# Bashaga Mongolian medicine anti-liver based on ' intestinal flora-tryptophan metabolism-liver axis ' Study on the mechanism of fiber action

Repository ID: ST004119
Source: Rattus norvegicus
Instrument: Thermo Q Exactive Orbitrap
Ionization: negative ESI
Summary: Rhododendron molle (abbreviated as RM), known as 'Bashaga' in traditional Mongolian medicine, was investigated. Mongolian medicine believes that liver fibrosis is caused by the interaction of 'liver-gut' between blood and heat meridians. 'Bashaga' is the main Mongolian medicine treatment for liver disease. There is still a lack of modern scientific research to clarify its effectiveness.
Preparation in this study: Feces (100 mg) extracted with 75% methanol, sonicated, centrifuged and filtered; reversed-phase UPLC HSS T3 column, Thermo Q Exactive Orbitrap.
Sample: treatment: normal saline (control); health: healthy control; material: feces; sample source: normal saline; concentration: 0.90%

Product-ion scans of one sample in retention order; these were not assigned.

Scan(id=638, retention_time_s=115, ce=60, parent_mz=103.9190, mz_values=[70.0185, 70.4315, 87.9239, 89.6648, 103.9189], intensity_values=[4, 4, 58, 4, 100])

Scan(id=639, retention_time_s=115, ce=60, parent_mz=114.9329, mz_values=[53.2836, 54.3168, 59.7806, 65.7720, 69.3468, 73.0521, 97.9300, 99.9244], intensity_values=[11, 10, 10, 10, 11, 11, 62, 100])

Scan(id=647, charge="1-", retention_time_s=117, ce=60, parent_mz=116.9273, mz_values=[99.9244, 100.9245, 116.9273], intensity_values=[100, 8, 17])

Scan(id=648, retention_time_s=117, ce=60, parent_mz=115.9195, mz_values=[99.9244], intensity_values=[100])

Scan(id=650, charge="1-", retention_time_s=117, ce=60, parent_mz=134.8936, mz_values=[55.9697, 58.8521, 92.3424, 98.7601, 105.0499], intensity_values=[64, 62, 100, 75, 80])

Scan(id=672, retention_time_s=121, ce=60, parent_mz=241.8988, mz_values=[61.9869, 103.9188], intensity_values=[20, 100])

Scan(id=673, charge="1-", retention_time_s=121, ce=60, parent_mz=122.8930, mz_values=[52.0525, 59.8975, 73.0968, 87.9238, 96.0784, 102.9054], intensity_values=[18, 20, 21, 100, 21, 20])

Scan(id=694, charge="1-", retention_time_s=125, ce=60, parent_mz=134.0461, mz_values=[65.0131, 68.0240, 92.0240, 107.0349, 108.0381, 134.0460], intensity_values=[18, 3, 51, 100, 3, 49])

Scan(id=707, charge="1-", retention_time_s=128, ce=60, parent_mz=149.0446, mz_values=[59.0124, 66.0084, 72.9917, 75.0072, 85.9997, 87.9243, 88.0152, 103.9191, 104.8930, 116.0141, 133.0144], intensity_values=[16, 91, 10, 100, 12, 9, 32, 60, 8, 8, 16])

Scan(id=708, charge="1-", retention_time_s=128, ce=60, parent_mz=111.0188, mz_values=[62.4844, 65.6607, 65.6650, 100.2370, 103.2392, 111.0184], intensity_values=[21, 21, 20, 20, 23, 100])

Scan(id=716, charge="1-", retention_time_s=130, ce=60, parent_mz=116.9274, mz_values=[99.9244, 100.9245, 116.9272], intensity_values=[100, 9, 16])

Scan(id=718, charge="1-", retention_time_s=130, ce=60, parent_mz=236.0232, mz_values=[50.5165, 52.7806, 60.2096, 61.9871, 79.9557, 80.9637, 113.6262], intensity_values=[14, 14, 13, 15, 63, 100, 16])

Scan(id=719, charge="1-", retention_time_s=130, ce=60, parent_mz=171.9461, mz_values=[51.9911, 61.9868, 69.0568, 99.9245, 168.0855], intensity_values=[15, 40, 18, 100, 19])

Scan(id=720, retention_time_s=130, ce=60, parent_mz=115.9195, mz_values=[99.9244], intensity_values=[100])

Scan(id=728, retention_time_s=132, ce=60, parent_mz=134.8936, mz_values=[65.0129, 68.0239, 91.0793, 92.0240, 107.0349, 108.0384, 118.0262], intensity_values=[6, 5, 3, 29, 100, 5, 4])

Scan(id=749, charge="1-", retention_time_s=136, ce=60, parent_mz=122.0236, mz_values=[65.1176, 69.2925, 70.0491, 74.0600, 75.2550, 92.3408, 114.3435], intensity_values=[47, 50, 60, 50, 69, 100, 60])

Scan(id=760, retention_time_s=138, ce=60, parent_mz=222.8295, mz_values=[59.9618, 61.9869, 85.9282, 102.9314, 103.9183, 139.1612, 151.9127, 185.2286], intensity_values=[10, 100, 17, 66, 14, 12, 10, 11])

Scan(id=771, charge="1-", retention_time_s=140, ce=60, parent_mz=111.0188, mz_values=[69.2158, 77.9240, 87.4089, 92.3402, 103.1734], intensity_values=[96, 74, 84, 100, 86])

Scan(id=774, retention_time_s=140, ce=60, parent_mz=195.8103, mz_values=[61.9870, 103.9189], intensity_values=[20, 100])

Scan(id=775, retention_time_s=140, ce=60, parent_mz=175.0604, mz_values=[58.0283, 59.0122, 69.0331, 71.0738, 88.0390, 90.9697, 118.9653], intensity_values=[22, 15, 20, 10, 49, 23, 100])

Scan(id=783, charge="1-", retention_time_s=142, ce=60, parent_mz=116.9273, mz_values=[99.9244, 100.9245, 116.9272], intensity_values=[100, 9, 15])

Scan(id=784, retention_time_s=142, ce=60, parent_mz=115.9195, mz_values=[97.9298, 99.9244, 115.9193], intensity_values=[2, 100, 3])

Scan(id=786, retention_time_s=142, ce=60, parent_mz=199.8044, mz_values=[51.5647, 61.9868, 64.8135, 69.8288, 73.2590, 73.2884, 92.3432, 95.9173, 114.9502, 159.3508, 167.6442], intensity_values=[19, 100, 19, 17, 17, 20, 28, 19, 79, 19, 21])

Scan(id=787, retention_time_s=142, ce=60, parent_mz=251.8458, mz_values=[62.9640, 67.5649, 77.4805, 167.4655], intensity_values=[82, 100, 88, 85])

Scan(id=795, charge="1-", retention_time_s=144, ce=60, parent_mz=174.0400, mz_values=[58.0282, 69.0334, 90.9697, 99.9244, 118.9652], intensity_values=[27, 15, 29, 100, 71])

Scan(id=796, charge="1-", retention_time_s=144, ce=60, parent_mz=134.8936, mz_values=[65.0131, 66.0082, 84.8934, 92.0240, 114.0556, 127.0194, 128.8454], intensity_values=[56, 7, 5, 100, 5, 6, 5])

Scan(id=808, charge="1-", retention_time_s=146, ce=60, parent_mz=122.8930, mz_values=[62.8431, 79.9556, 86.3133, 87.9238, 92.3411], intensity_values=[44, 45, 41, 100, 96])

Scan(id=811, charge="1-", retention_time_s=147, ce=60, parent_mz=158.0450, mz_values=[74.0233, 81.0203, 82.0284, 96.0441, 128.0343], intensity_values=[3, 4, 80, 100, 17])

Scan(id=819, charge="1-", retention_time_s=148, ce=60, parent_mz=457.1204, mz_values=[53.0649, 55.0176, 59.0124, 61.9869, 69.0331, 71.0122, 73.0279, 75.0073, 79.9558, 79.9984, 85.0280, 93.0141, 124.9230, 163.9041, 231.1187], intensity_values=[3, 4, 24, 7, 4, 8, 4, 100, 4, 3, 8, 3, 4, 3, 3])

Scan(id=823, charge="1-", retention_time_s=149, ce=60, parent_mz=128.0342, mz_values=[50.8174, 62.6012, 68.8077, 72.7197, 73.7280, 74.8443], intensity_values=[76, 92, 82, 74, 85, 100])
